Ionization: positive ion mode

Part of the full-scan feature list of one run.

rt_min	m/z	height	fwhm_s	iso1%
1.48	412.077	1.0e4	6	26
1.48	154.022	3.9e3	6	15
1.48	205.022	3.4e3	6	-
1.48	621.119	3.3e3	4	42
1.48	388.041	3.2e3	6	-
1.50	258.979	2.7e3	29	-
1.52	88.954	2.2e4	1	-
1.52	77.040	1.2e4	2	-
1.52	198.940	1.2e4	1	-
1.52	375.194	1.1e4	2	-
1.52	448.838	1.0e4	2	-
1.52	188.921	9.9e3	2	-
1.52	88.024	8.7e3	22	-
1.52	231.910	7.8e3	15	-
1.52	350.833	6.4e3	1	-
1.52	220.876	5.9e3	2	-
1.52	100.113	5.7e3	2	-
1.52	151.036	5.6e3	15	-
1.52	491.824	4.1e3	2	-
1.52	428.000	3.6e3	3	-
1.52	101.951	3.3e3	19	-
1.52	250.940	3.2e3	2	-
1.52	361.868	2.7e3	3	-
1.56	236.989	3.0e3	2	-
1.59	110.009	1.4e4	72	-
1.59	239.969	3.7e3	5	-
1.60	272.933	4.5e3	7	-
1.61	357.076	3.3e3	26	-
1.63	316.052	3.9e3	72	-
1.63	231.907	3.7e3	3	-
1.64	189.053	2.8e3	19	-
1.65	308.956	3.5e3	20	-
1.66	157.104	4.8e3	5	-
1.66	357.082	3.4e3	5	-
1.66	235.049	3.2e3	4	-
1.66	158.962	5.0e3	11	-
1.68	254.997	4.5e3	11	-
1.69	236.992	2.9e3	3	-
1.69	263.928	3.4e3	11	-
1.70	274.965	4.7e3	41	-
1.70	272.936	4.0e3	8	-
1.70	171.993	3.3e3	84	-
1.70	203.034	2.1e4	52	-
1.70	255.000	4.6e3	4	-
1.70	290.086	3.1e3	5	-
1.70	325.919	3.1e3	29	-
1.70	353.142	3.1e3	6	-
1.71	236.073	2.0e4	13	-
1.71	257.979	1.3e4	52	-
1.71	220.023	1.3e4	26	-
1.71	338.948	3.6e3	48	26
1.71	258.979	3.1e3	21	-
1.71	147.989	3.0e3	54	-
1.72	118.123	9.4e3	50	8
1.72	282.907	2.9e3	3	-
1.72	220.026	1.3e4	3	-
1.73	187.056	1.4e4	53	19
1.73	291.964	4.1e3	50	-
1.74	290.944	1.3e4	51	-
1.74	162.008	6.2e3	72	-
1.74	108.537	5.0e3	49	-
1.74	160.987	1.6e4	53	-
1.74	204.045	4.0e3	52	19
1.74	275.987	3.0e3	26	-
1.75	274.965	4.6e3	10	-
1.75	203.034	2.1e4	52	-
1.75	79.019	1.2e4	53	-
1.75	231.910	4.1e3	8	-
1.75	185.560	4.0e3	53	-
1.75	334.027	3.3e3	3	27
1.75	211.107	3.0e3	3	-
1.76	257.072	2.9e3	4	23
1.76	513.131	3.1e3	3	20
1.77	250.080	3.8e3	7	14
1.77	262.163	3.1e3	4	-
1.77	134.118	1.9e4	7	7
1.77	137.047	1.9e4	4	-
1.77	275.077	1.6e4	3	-
1.77	291.050	9.3e3	3	-
1.77	159.028	6.0e3	3	-
1.77	145.002	5.2e3	73	-
1.77	293.075	4.0e3	4	12
1.78	236.986	2.9e3	5	-
1.79	920.271	4.0e3	3	83
1.79	350.657	3.5e3	3	-
1.80	362.087	3.7e3	2	-
1.80	291.070	4.9e3	6	-
1.81	285.667	9.2e3	3	31
1.81	304.640	4.0e3	3	29
1.82	412.254	6.9e3	3	27
1.82	570.324	4.6e3	3	26
1.82	239.969	4.5e3	2	-
1.82	357.081	2.7e3	6	-
1.82	436.252	6.7e3	4	25
1.82	414.270	3.5e3	3	17
1.82	385.223	2.9e3	2	49
1.82	297.110	2.7e3	3	-
1.82	322.045	2.7e3	2	-
1.83	231.907	3.5e3	3	-
1.83	246.206	8.1e3	3	-
1.83	209.091	5.3e3	3	-
1.83	146.059	4.6e3	3	-
1.83	258.130	3.5e3	11	-
1.84	192.066	9.0e3	3	-
1.84	272.936	4.3e3	3	-
1.85	603.259	4.8e3	3	27
1.85	321.108	4.2e3	2	35
1.85	167.013	9.0e3	52	-
1.85	351.168	7.2e3	3	35
1.86	351.164	7.6e3	3	33
1.87	327.060	1.6e4	2	23
1.87	355.038	1.6e4	2	24
1.87	542.067	1.6e4	2	14
1.87	653.110	1.5e4	2	-
1.87	668.029	1.0e4	2	-
1.87	334.520	6.4e3	2	-
1.87	388.010	5.5e3	2	-
1.87	338.048	5.1e3	2	28
1.87	280.674	4.6e3	2	-
1.87	397.011	4.4e3	1	-
1.87	652.058	4.1e3	3	-
1.87	268.103	4.1e3	3	-
1.87	375.551	3.3e3	2	31
1.87	358.209	3.3e3	2	52
1.87	383.013	3.1e3	3	-
1.87	413.203	2.7e3	4	-
1.87	346.033	1.8e4	2	24
1.87	136.062	1.3e4	3	-
1.87	112.050	1.2e4	3	-
1.87	691.064	4.2e3	2	22
1.87	487.748	3.0e3	2	-
1.88	152.056	2.1e4	3	-
1.88	556.005	4.3e3	3	-
1.88	669.106	1.5e4	2	22
1.88	354.030	1.4e4	2	23
1.88	550.117	4.9e3	2	-
1.88	335.056	4.6e3	2	-
1.88	518.057	3.3e3	2	-
1.88	247.167	2.9e3	7	-
1.88	252.110	2.8e3	5	-
1.89	479.580	1.5e4	2	35
1.89	498.554	8.5e3	2	40
1.89	391.672	3.8e3	2	30
1.89	738.372	9.7e3	1	-
1.89	310.176	5.4e3	6	-
1.89	358.700	4.7e3	2	43
1.89	517.528	3.2e3	2	-
1.89	504.283	2.9e3	2	54
1.90	716.390	1.2e4	2	-
1.90	486.285	5.0e3	3	49
1.90	493.294	4.5e3	2	49
1.90	487.040	3.4e3	3	-
1.90	263.071	1.5e4	3	10
1.90	333.990	1.3e4	3	12
1.90	302.002	8.8e3	3	-
1.90	234.059	8.6e3	3	24
1.90	654.096	8.6e3	2	22
1.90	233.552	4.2e3	2	-
1.90	534.192	4.1e3	2	-
1.90	210.051	3.6e3	3	-
1.91	267.029	1.5e4	3	-
1.91	102.047	1.5e4	2	-
1.91	91.054	1.3e4	2	8
1.91	119.073	1.1e4	3	-
1.91	572.136	1.1e4	2	-
1.91	131.050	1.0e4	1	-
1.91	204.036	9.4e3	3	-
1.91	188.068	8.2e3	2	-
1.91	93.070	7.7e3	2	-
1.91	453.063	7.3e3	2	22
1.91	77.039	6.9e3	2	-
1.91	251.045	6.1e3	2	-
1.91	245.061	5.8e3	3	-
1.91	391.091	5.5e3	2	-
1.91	272.021	4.2e3	3	-
1.91	352.002	4.0e3	3	-
1.91	388.085	3.9e3	1	-
1.91	117.059	3.5e3	3	-
1.91	467.079	2.8e3	2	-
1.91	377.052	2.7e3	3	-
1.91	246.206	4.8e3	3	-
1.91	621.330	3.1e3	2	-
1.92	281.113	3.1e3	3	-
1.92	439.597	4.4e3	2	-
1.92	314.182	4.4e3	2	39
1.92	627.357	3.9e3	2	31
1.92	491.584	3.6e3	3	42
1.92	387.234	2.8e3	2	-
1.92	458.573	2.8e3	2	-
1.93	306.050	7.3e3	2	-
1.93	573.144	6.9e3	2	-
1.93	589.139	5.9e3	2	-
1.93	363.553	3.2e3	2	77
1.93	314.048	3.0e3	2	-
1.93	414.270	2.9e3	3	-
1.93	336.070	1.8e4	2	13
1.93	479.288	1.2e4	2	46
1.93	617.204	6.3e3	2	-
1.93	462.101	4.2e3	2	-
1.93	329.201	3.9e3	5	27
